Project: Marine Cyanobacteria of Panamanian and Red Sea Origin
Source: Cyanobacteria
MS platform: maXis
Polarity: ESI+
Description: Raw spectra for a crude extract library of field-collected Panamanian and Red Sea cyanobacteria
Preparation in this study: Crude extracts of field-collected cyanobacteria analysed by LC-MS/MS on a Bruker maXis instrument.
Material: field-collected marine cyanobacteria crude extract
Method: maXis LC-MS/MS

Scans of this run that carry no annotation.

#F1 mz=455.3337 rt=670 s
mass/charge = 437.3539 413.2701 390.3745 346.2800 325.2000 284.1997 283.1902 265.1125 221.1557 195.0690 193.1592 173.0753 172.0886 172.0663 171.0654 154.0577 153.0548 151.1078 125.0603
Abundance = 2 1 2 2 2 5 33 2 2 2 2 2 2 9 29 13 100 2 3

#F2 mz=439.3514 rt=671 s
mass/charge = 439.3534 437.2968 437.2410 419.4047 371.0789 269.2374 253.0706 233.1903 233.1461 214.1548 207.1759 205.1980 201.1671 189.1253 187.1394 183.1183 181.0507 147.1157 139.0386 135.1229 135.0821 109.1013
Abundance = 100 7 7 6 6 5 5 7 8 7 5 8 9 7 6 5 5 11 8 8 7 6

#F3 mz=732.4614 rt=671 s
mass/charge = 732.4658 730.4495 728.4961 672.4344 612.4340 610.4060 560.3303 560.2963 500.2937 477.3145 440.2812 381.3204 380.3115 324.1741 307.1804 306.1731 305.1380 288.1582 282.1476 260.1631 253.0856 236.1525
Abundance = 100 42 6 7 6 6 6 7 12 8 6 9 10 10 8 14 9 7 6 6 7 7

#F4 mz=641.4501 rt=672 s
mass/charge = 641.4521 639.4387 586.4005 585.3942 584.3940 580.4182 534.3043 532.2883 528.3315 477.3214 473.2699 472.2620 320.1479 303.1596 279.1497 278.1361 274.1384 262.1436 256.1327 246.1504 234.1540 228.1390
Abundance = 70 48 27 39 100 35 28 70 36 63 29 59 43 24 27 43 30 27 26 29 46 24

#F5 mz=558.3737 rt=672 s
mass/charge = 558.3765 500.3702 449.2668 448.2652 447.2595 446.2539 390.1907 389.2467 388.2436 334.1254 305.1721 303.1563 274.1043 254.1376 236.1288 218.1121 209.1347 208.1331 197.0820 190.1203 181.1214 179.0703
Abundance = 100 9 6 12 7 27 4 4 8 8 6 4 4 4 15 5 4 8 16 5 9 8

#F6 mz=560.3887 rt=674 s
mass/charge = 560.3909 558.4386 558.3758 557.4377 503.3336 500.3710 448.2667 447.2565 446.2528 388.2424 386.2322 336.1379 334.1230 305.1731 276.1247 254.1366 236.1291 234.1115 208.1347 197.0804 190.1204 179.0699
Abundance = 100 5 63 10 5 7 14 5 16 13 5 5 7 7 6 8 10 4 5 21 4 11

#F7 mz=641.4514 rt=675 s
mass/charge = 641.4506 639.4334 586.4141 534.2990 526.3750 477.3191 474.2852 472.2701 452.3104 414.2561 340.1732 298.1614 280.1541 278.1412 262.1410 244.1348 234.1485 217.1265 216.1396 207.1348 189.1334 121.0666
Abundance = 73 83 100 40 36 88 36 37 25 41 31 37 59 25 25 54 42 31 30 27 39 30

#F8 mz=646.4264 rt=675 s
mass/charge = 646.4289 644.4104 587.4105 586.4064 584.3870 535.3125 534.3079 527.3911 526.3859 475.2854 474.2844 414.2619 298.1664 280.1556 278.1418 262.1432 244.1343 234.1468 216.1379 207.1348 205.0864 177.0893
Abundance = 100 19 7 25 6 5 7 5 5 8 24 11 7 13 6 21 8 15 9 5 5 5

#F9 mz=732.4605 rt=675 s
mass/charge = 732.4670 730.4462 729.5848 729.3848 672.4376 612.4233 552.3975 539.5103 500.3042 477.3248 474.3773 456.3664 419.2863 380.3185 306.1731 293.1712 288.1591 286.1423 270.1478 260.1636 242.1497 183.1371
Abundance = 100 25 9 8 23 8 8 9 9 10 9 8 8 20 23 11 9 10 12 8 13 12

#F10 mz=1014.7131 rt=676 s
mass/charge = 565.3663 564.3555 563.3561 562.3995 561.3975 560.3934 559.3826 558.3771 503.3279 500.3677 498.3643 479.3286 478.3225 478.1960 477.3158 449.2658 448.2691 303.1654 254.1363 236.1277 197.0783 107.0503
Abundance = 2 7 24 6 34 100 10 21 1 8 2 5 9 1 21 1 4 2 2 2 3 1

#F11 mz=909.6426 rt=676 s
mass/charge = 909.6491 907.5997 907.5291 906.5350 905.6775 861.2407 644.4021 500.3721 479.3183 478.3237 477.3256 366.2141 353.2524 235.1731 203.1008 175.1309 173.1152 125.0576
Abundance = 100 11 5 5 11 5 5 5 5 24 17 8 6 8 5 5 7 7

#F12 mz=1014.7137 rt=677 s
mass/charge = 565.3762 564.3633 563.3540 562.3978 561.5206 561.3953 560.3923 559.3773 558.3768 512.4628 501.3712 500.3694 498.3528 478.3209 477.3188 448.2633 388.2462 305.1677 283.1916 254.1416 236.1269 171.0677
Abundance = 3 4 13 8 1 38 100 7 22 1 2 5 4 4 19 2 2 3 1 2 2 2

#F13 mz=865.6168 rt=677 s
mass/charge = 865.6221 863.5704 862.5774 861.6222 593.2740 592.2664 574.1488 537.4412 518.2844 479.3270 478.3176 477.3163 475.3654 417.2953 415.3624 411.3476 365.1891 237.1546 217.1220 171.0657 144.0634 128.0129
Abundance = 95 23 5 8 8 5 6 8 5 18 31 100 5 7 7 9 6 7 7 10 5 6

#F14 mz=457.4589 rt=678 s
mass/charge = 455.3431 414.2730 286.2014 235.1678 198.0886 197.0782 195.0669 172.0672 171.0648 169.0900 154.0585 153.0549 153.0229 139.0698 135.0421 127.9183 126.0615 125.0590 108.0536 107.0513 91.0108 82.9966
Abundance = 8 6 7 7 5 10 5 19 100 5 17 67 7 6 12 6 4 37 5 5 5 6

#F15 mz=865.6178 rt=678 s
mass/charge = 865.6189 863.5544 863.5302 863.5040 593.2720 592.2674 479.3293 478.3205 477.3184 474.3463 458.2150 416.3694 415.3552 411.3488 408.1723 365.2282 365.1956 329.1540 257.1962 177.0122 171.0659 153.0559
Abundance = 100 6 7 13 9 4 11 18 99 5 6 5 13 5 5 5 7 6 6 6 8 9

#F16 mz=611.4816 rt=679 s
mass/charge = 611.4856 609.4291 608.4084 565.4438 561.4283 479.4331 455.2950 407.3565 353.2170 302.1420 236.1433 228.2054 179.1381 171.0814 146.1060
Abundance = 100 7 10 3 2 2 4 3 3 3 2 4 6 3 4

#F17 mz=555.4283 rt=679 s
mass/charge = 500.3657 391.2751 388.2522 386.2301 367.2612 366.2646 305.1730 303.1538 257.1116 254.1384 252.1234 237.1328 236.1269 234.1137 218.1161 208.1384 206.1170 190.1194 179.0700 171.0639 163.1109 145.0985
Abundance = 21 39 19 34 16 51 17 22 16 100 60 19 64 25 16 21 17 27 17 32 29 15

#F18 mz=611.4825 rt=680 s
mass/charge = 611.4846 609.4147 608.4612 608.4132 608.3206 596.5066 591.4808 479.4376 477.2949 453.3493 398.3670 236.1491 145.0957 131.0844
Abundance = 100 7 2 2 2 1 2 1 1 2 1 1 2 2

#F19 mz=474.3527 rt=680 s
mass/charge = 474.3555 472.3400 471.3233 417.3066 386.8587 365.1937 362.2279 353.3169 305.1801 284.1938 283.1873 253.0665 252.1207 250.1024 236.1319 234.1063 216.1134 172.0674 171.0656 153.0544 125.0593 56.0364
Abundance = 100 6 4 3 2 4 7 2 2 4 6 4 3 4 5 3 3 4 21 16 6 3

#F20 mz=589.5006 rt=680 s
mass/charge = 458.4623 457.4616 440.4531 439.4496 423.4472 422.4445 421.4400 404.4321 403.4290 249.2599 195.2098 181.1924 179.1785 167.1793 151.1508 137.1314 125.1320 123.1154 111.1159 109.1001 97.1003 95.0840
Abundance = 7 27 15 52 6 33 100 22 64 6 6 7 7 6 6 10 6 7 11 14 10 8

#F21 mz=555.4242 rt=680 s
mass/charge = 555.4177 553.3180 553.2735 527.4550 448.2783 391.2838 388.2447 367.2645 303.1565 255.1430 254.1364 252.1263 237.1311 236.1278 234.1035 218.1169 216.1019 211.0576 209.1187 190.1222 181.1246 162.1296
Abundance = 100 18 14 16 20 35 14 18 15 13 45 19 20 58 26 22 21 14 13 28 22 18

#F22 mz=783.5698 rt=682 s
mass/charge = 780.5423 779.5675 747.0142 589.4272 474.3971 431.8945 415.2715 414.2699 413.3741 413.2656 396.3021 395.3021 394.2995 393.2975 392.2851 391.2808 302.1412 301.1392 189.0159 184.0732 171.0062 146.1174
Abundance = 2 2 2 2 2 2 4 27 2 69 4 4 26 100 11 20 3 7 2 3 2 2

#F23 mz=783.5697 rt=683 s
mass/charge = 781.6127 780.5956 780.5513 779.5851 415.2812 414.3268 414.2701 413.2663 395.2979 394.3011 394.1610 393.3805 393.2972 392.2837 391.2828 302.1440 301.1409 281.1685 279.1622 189.0137 184.0725 171.0054
Abundance = 1 2 2 2 5 2 28 96 4 23 2 2 100 15 46 4 9 2 2 1 2 2

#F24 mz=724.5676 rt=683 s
mass/charge = 724.5724 722.6483 721.6371 709.5822 708.5739 664.4974 663.4900 555.3322 488.3614 487.3401 486.3394 475.3837 474.3786 468.3258 456.3659 388.2426 379.1963 378.1848 361.2231 311.2910 236.1484 144.1044
Abundance = 100 15 10 8 26 8 8 6 5 6 14 13 36 7 10 6 5 6 5 7 24 9

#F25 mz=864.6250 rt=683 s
mass/charge = 495.2965 480.2011 479.3350 478.3251 477.3161 476.3625 475.3574 474.3548 473.3478 472.3418 418.3042 415.3545 413.2633 391.2824 366.1935 365.1988 362.2281 305.1690 287.1950 237.1576 188.1090 153.0536
Abundance = 4 2 5 10 41 5 37 100 2 5 2 4 7 3 2 3 5 2 2 2 2 2

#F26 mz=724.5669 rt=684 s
mass/charge = 724.5717 722.6507 721.6476 708.5793 663.4955 487.3653 486.3474 477.3216 476.3874 475.3845 474.3810 470.3501 468.3325 457.3734 456.3716 388.2500 361.2121 343.2047 311.2924 237.1512 236.1476 144.1017
Abundance = 100 5 8 13 8 5 13 7 4 13 34 7 5 5 9 5 8 11 5 9 20 5

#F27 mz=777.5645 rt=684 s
mass/charge = 777.5699 775.6460 775.5176 774.5988 431.2717 414.2691 413.2674 393.2933 392.3451 392.2854 391.2820 369.3008 302.1455 301.1403 279.1575 189.0187 149.0229
Abundance = 22 1 1 1 1 18 100 2 1 11 84 2 2 14 2 3 3

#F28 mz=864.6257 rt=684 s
mass/charge = 621.0920 495.2944 479.4103 479.3261 478.3225 477.3186 476.3584 475.3580 474.3553 474.2184 473.3460 472.3399 446.3772 417.2496 415.3556 414.2816 413.2650 365.1909 363.2253 362.2282 301.1374 149.0185
Abundance = 2 3 2 3 21 77 5 47 100 2 6 15 2 2 5 2 8 9 3 6 4 3

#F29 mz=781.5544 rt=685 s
mass/charge = 778.5698 777.5724 415.2713 414.2703 413.2677 393.2916 392.2859 391.2833 302.1458 301.1416 279.1573 189.0157 171.0040
Abundance = 2 2 4 27 100 5 21 96 1 10 4 2 1

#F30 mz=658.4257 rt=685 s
mass/charge = 658.4304 599.4094 598.4086 547.3104 546.3038 539.3871 487.2917 486.2850 426.2650 374.1563 314.1363 310.1652 293.1579 292.1542 275.1449 274.1438 256.1382 247.1306 246.1503 229.1292 228.1396 146.0728
Abundance = 100 3 9 3 5 2 3 11 4 3 2 6 4 10 3 9 4 2 8 2 3 3

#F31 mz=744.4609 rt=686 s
mass/charge = 744.4676 685.4731 684.4439 632.3402 625.4398 624.4246 529.3677 512.3027 491.3506 474.3693 379.2258 377.3018 319.1718 318.1683 301.1644 300.1619 291.1619 282.1504 273.1637 272.1624 254.1570 249.1603
Abundance = 100 7 13 5 8 7 5 7 9 5 7 4 5 15 8 7 5 7 5 8 5 5

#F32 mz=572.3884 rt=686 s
mass/charge = 572.3937 570.3058 569.4354 512.3726 460.2699 401.2504 400.2480 348.1429 317.1705 292.1555 288.1198 266.1413 249.1328 248.1272 236.1499 230.1176 221.1299 220.1321 203.1314 203.1079 202.1224 175.1134
Abundance = 100 4 5 5 8 4 10 7 3 3 8 6 5 11 7 4 3 4 3 3 13 7

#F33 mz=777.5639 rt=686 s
mass/charge = 777.5718 775.5211 774.5956 431.2775 414.2704 413.2673 393.2900 392.2858 391.2827 389.2456 302.1455 301.1422 279.1557 189.0181 171.0063 167.0362 149.0221
Abundance = 9 1 1 1 18 90 2 16 100 1 3 11 4 2 1 1 1

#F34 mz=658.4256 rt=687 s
mass/charge = 658.4288 599.4070 598.4073 546.3037 538.3821 487.2856 486.2837 427.2668 426.2629 374.1603 314.1362 310.1649 293.1576 292.1549 275.1462 274.1441 256.1355 247.1461 246.1494 228.1391 219.1401 201.1274
Abundance = 100 5 14 9 4 6 17 3 8 5 4 5 6 26 6 20 6 3 18 11 3 4

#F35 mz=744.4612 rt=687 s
mass/charge = 744.4688 742.6057 741.5812 686.4615 685.4716 684.4408 663.4905 572.3179 513.3163 492.3549 491.3492 391.2931 380.2290 336.1804 318.1703 301.1685 300.1588 282.1465 273.1452 272.1620 254.1515 185.1209
Abundance = 100 11 9 10 10 14 11 13 7 7 7 8 7 9 19 9 17 11 12 10 22 8

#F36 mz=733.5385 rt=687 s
mass/charge = 733.5407 731.4800 730.5771 729.5912 712.5695 694.4373 552.5278 519.3432 474.3813 456.3615 439.3959 398.3263 391.2828 380.3152 373.2202 369.1891 310.1685 277.1598 185.1912 179.0745 167.0412 160.8004
Abundance = 100 11 5 4 5 4 4 4 5 7 5 5 9 8 4 4 5 4 4 4 4 4

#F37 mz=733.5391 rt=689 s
mass/charge = 733.5405 731.4861 731.3793 547.3903 512.3605 500.3846 499.3760 498.3817 474.3829 405.2342 394.3373 380.3152 331.1633 305.1450 294.2482 265.2489 254.0705 253.0703 241.1435 236.1458 208.0864 163.0721
Abundance = 100 22 9 7 8 9 8 11 6 9 7 14 7 9 7 7 9 9 7 16 7 6

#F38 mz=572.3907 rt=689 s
mass/charge = 572.3931 513.3735 512.3702 461.2696 460.2665 402.2506 401.2475 400.2458 348.1420 317.1718 289.1222 288.1204 266.1384 249.1319 248.1284 230.1166 221.1179 220.1343 203.1234 202.1227 175.1112 174.1262
Abundance = 100 4 9 5 11 1 4 18 4 4 2 8 7 3 19 4 1 6 2 18 4 2

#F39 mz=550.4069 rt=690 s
mass/charge = 379.2675 378.2628 355.2589 337.2495 267.1419 266.1390 249.1295 248.1278 243.1341 230.1178 225.1230 221.1165 220.1312 203.1265 202.1220 193.1197 192.1392 176.1137 175.1120 174.1254 174.0873 147.1164
Abundance = 13 24 6 6 19 90 20 100 6 8 11 8 11 11 45 10 8 7 21 9 7 13

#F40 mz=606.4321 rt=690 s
mass/charge = 606.4355 603.4910 603.4166 494.2974 434.2864 382.1884 364.1678 336.1776 323.1626 322.1625 304.1511 294.1634 276.1606 258.1464 235.1292 217.1216 191.1203 190.1213 172.1153 149.1117 149.0941 146.1143
Abundance = 100 6 7 9 17 6 9 10 5 13 5 7 29 18 8 25 6 7 6 5 15 7

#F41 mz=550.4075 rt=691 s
mass/charge = 467.3872 421.3036 379.2671 378.2607 355.2566 267.1436 266.1395 249.1295 248.1282 243.1300 230.1168 225.1229 221.1166 220.1341 203.1259 202.1218 193.1209 192.1394 175.1109 174.1248 159.1156 147.1133
Abundance = 4 8 10 31 10 23 81 17 100 8 12 8 10 12 8 34 9 5 16 5 7 6

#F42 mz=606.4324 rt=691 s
mass/charge = 606.4348 603.4180 435.2957 434.2863 382.1826 364.1862 337.1835 336.1811 322.1640 276.1573 259.1513 258.1482 235.1318 234.1440 217.1220 207.1378 191.1271 190.1227 189.1197 149.0906 146.1179 133.0983
Abundance = 100 8 7 10 6 9 6 6 18 26 8 36 6 5 15 8 6 15 6 7 8 8

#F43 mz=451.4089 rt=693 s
mass/charge = 451.4119 449.3057 413.3728 229.1019 211.0977 164.1136
Abundance = 100 14 4 5 6 6

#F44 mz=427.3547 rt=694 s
mass/charge = 427.3571 409.3440 394.4158 393.4094 376.4025 375.3983 181.1950 179.1771 167.1810 165.1670 153.1649 151.1499 139.1461 137.1308 127.1466 125.1345 123.1161 111.1168 110.1040 109.1012 97.1002 95.0855
Abundance = 100 7 7 50 7 27 8 5 6 7 5 10 8 17 5 5 17 19 5 18 6 15

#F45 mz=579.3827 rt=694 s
mass/charge = 579.3865 577.4728 577.3763 576.3966 523.3290 468.2532 467.2597 465.2502 355.1507 311.3028
Abundance = 100 7 49 8 7 6 12 9 6 5

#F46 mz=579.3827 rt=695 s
mass/charge = 579.3865 577.4794 577.3724 523.3219 521.2951 467.2593 466.2606 465.2380 375.3287 311.2975 297.2448 282.2890 279.2346 183.1362
Abundance = 100 13 32 5 6 7 6 14 6 4 6 6 4 5

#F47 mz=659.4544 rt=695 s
mass/charge = 659.4606 657.4617 600.4460 598.4133 547.3267 493.2602 463.2794 418.2675 375.1910 374.1533 353.2072 335.2717 335.2156 307.1123 306.2032 293.1732 292.1622 275.1443 274.1442 269.1501 247.1282 246.1508
Abundance = 100 11 6 8 6 5 8 5 7 9 9 6 5 7 6 6 10 5 17 16 5 14

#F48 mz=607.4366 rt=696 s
mass/charge = 607.4390 605.4185 604.4187 476.3056 435.2899 434.2902 336.1815 323.1647 322.1674 280.1478 279.1381 277.1661 276.1603 259.1531 258.1473 236.1346 235.1316 217.1237 193.1251 190.1267 189.1302 146.1153
Abundance = 100 17 8 10 11 20 17 11 25 8 8 17 46 9 19 10 17 22 8 14 17 11

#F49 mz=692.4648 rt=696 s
mass/charge = 692.4700 690.5015 689.5213 689.4504 633.4583 632.4477 610.4618 580.3417 521.3227 498.3400 408.2022 367.1247 364.2238 351.2123 308.1417 305.1523 284.1470 251.1848 239.1253 238.1428 228.0887 211.0612
Abundance = 100 15 17 11 11 16 9 12 7 7 7 10 7 8 10 13 19 7 8 9 9 10

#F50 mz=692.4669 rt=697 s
mass/charge = 692.4716 690.5180 690.4733 689.4993 632.4502 581.3536 580.3449 521.3185 520.3235 499.3470 498.3383 409.2062 396.2650 386.2138 369.2919 368.2805 302.1563 284.1519 277.1595 256.1512 228.0824 211.0574
Abundance = 100 6 12 6 25 6 13 11 12 6 13 6 6 10 8 8 10 8 6 7 6 11

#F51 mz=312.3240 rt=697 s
mass/charge = 312.3265 203.1755 174.1373 169.0760
Abundance = 100 8 9 5

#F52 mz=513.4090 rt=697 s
mass/charge = 513.4120 511.3523 510.3846 510.2612 453.3896 451.4121 402.3610 327.1902 213.1345 191.1822 125.1043
Abundance = 100 4 2 2 2 4 3 2 3 3 3

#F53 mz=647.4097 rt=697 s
mass/charge = 647.4111 645.4875 645.4171 587.4717 586.4326 539.3519 519.3608 475.2654 335.3642 312.3249 309.1288 299.1558 278.1468 277.2230 263.1272 235.1307 201.1480 190.1853 179.1036 175.1097 158.1181 135.1153
Abundance = 100 28 7 7 9 5 7 12 7 7 9 5 7 5 18 15 7 7 7 10 7 5

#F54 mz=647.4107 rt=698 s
mass/charge = 647.4146 645.4911 630.4753 588.5340 588.3867 587.3985 538.3250 535.2878 494.3554 492.3323 475.2701 380.2033 305.1726 281.1397 263.1297 236.1326 235.1327 226.1730 217.1219 204.1063 189.7877 161.0957
Abundance = 100 31 11 8 12 8 8 12 10 10 12 7 8 18 21 11 28 9 11 8 8 9

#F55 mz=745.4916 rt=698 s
mass/charge = 745.4941 743.5706 742.5075 686.4814 685.4747 663.4987 603.4731 573.3469 551.3658 500.3909 492.3389 491.3380 439.2403 408.2987 389.2707 379.2220 355.1935 318.1689 300.1584 277.1590 236.1553 149.0959
Abundance = 100 6 6 7 15 17 7 13 9 8 7 10 6 8 7 6 7 16 10 12 9 6

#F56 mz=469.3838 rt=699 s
mass/charge = 469.3868 467.3470 467.2375 463.2225 449.3885 427.2711 408.7972 357.8322 281.2459 195.0651 174.0007 167.0660 149.0616 139.0796 110.1049 109.0992
Abundance = 100 3 2 2 2 1 2 3 2 2 2 2 3 2 2 4

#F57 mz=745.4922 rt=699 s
mass/charge = 745.4990 742.4780 686.4791 685.4820 663.4933 633.3610 625.4454 603.4709 552.3702 551.3692 500.3924 491.3482 421.2371 406.3341 361.2253 295.1640 285.2376 285.1516 278.1580 277.1530 273.1503 236.1530
Abundance = 100 6 8 20 11 7 6 6 7 9 9 11 6 7 7 15 7 6 8 7 7 6

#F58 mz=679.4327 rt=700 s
mass/charge = 679.4378 677.4939 677.4245 619.4119 618.4101 617.4013 565.2962 561.3399 507.2835 505.2783 297.0920 280.0900 279.0870 261.1057 239.0865 237.0717 219.0680 208.1067 207.1011 205.0839 189.0933 187.0769
Abundance = 47 46 100 6 8 16 13 5 6 9 8 8 11 5 7 10 5 5 9 8 6 6

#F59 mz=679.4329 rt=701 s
mass/charge = 679.4367 677.4893 677.4244 676.4824 618.4116 617.4012 565.2938 562.3510 507.2879 477.3186 295.1530 279.0842 261.0773 239.0952 237.0794 235.0972 233.0816 219.0635 215.0708 205.0848 195.0988 187.0745
Abundance = 47 46 100 5 10 11 5 6 5 11 5 12 6 6 5 5 8 5 6 4 7 6

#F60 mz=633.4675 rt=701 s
mass/charge = 633.4702 631.4370 630.4240 615.5071 578.4489 577.4619 553.4257 521.2964 520.2908 465.3275 463.6892 423.2889 422.4894 381.2733 363.2665 311.1580 269.1497 251.1412 223.1384 161.1308 153.0525 135.0815
Abundance = 100 15 7 6 7 37 6 6 10 13 7 12 6 9 6 8 12 8 6 6 7 6

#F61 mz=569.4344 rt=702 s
mass/charge = 569.4390 567.6354 567.4216 567.3560 567.3051 567.2604 460.2716 397.2604 315.1809 267.1215 211.0591 201.1252 193.0482
Abundance = 100 6 6 5 5 9 5 7 7 6 7 10 14

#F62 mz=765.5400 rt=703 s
mass/charge = 765.5463 763.6331 763.4622 762.6226 762.5020 761.5007 748.5146 500.3934 482.3800 475.3828 408.3432 364.1652 323.1129 317.1525 305.0960 283.1179 263.0923 259.1006 247.0929 237.1109 236.1522 235.0946
Abundance = 100 14 65 28 25 24 12 17 15 12 12 11 14 12 12 11 11 11 12 17 14 11

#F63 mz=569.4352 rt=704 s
mass/charge = 569.4388 567.4083 567.3556 566.9606 566.6277 566.4079 484.3726 479.0342 441.3232 383.2185 311.3143 270.1974 253.0667 229.0804 211.0604 193.0526 191.0710 179.0699 169.0906 159.1238 147.0450 145.0933
Abundance = 100 6 6 5 5 5 4 5 6 8 5 7 9 5 7 7 5 7 5 5 7 5
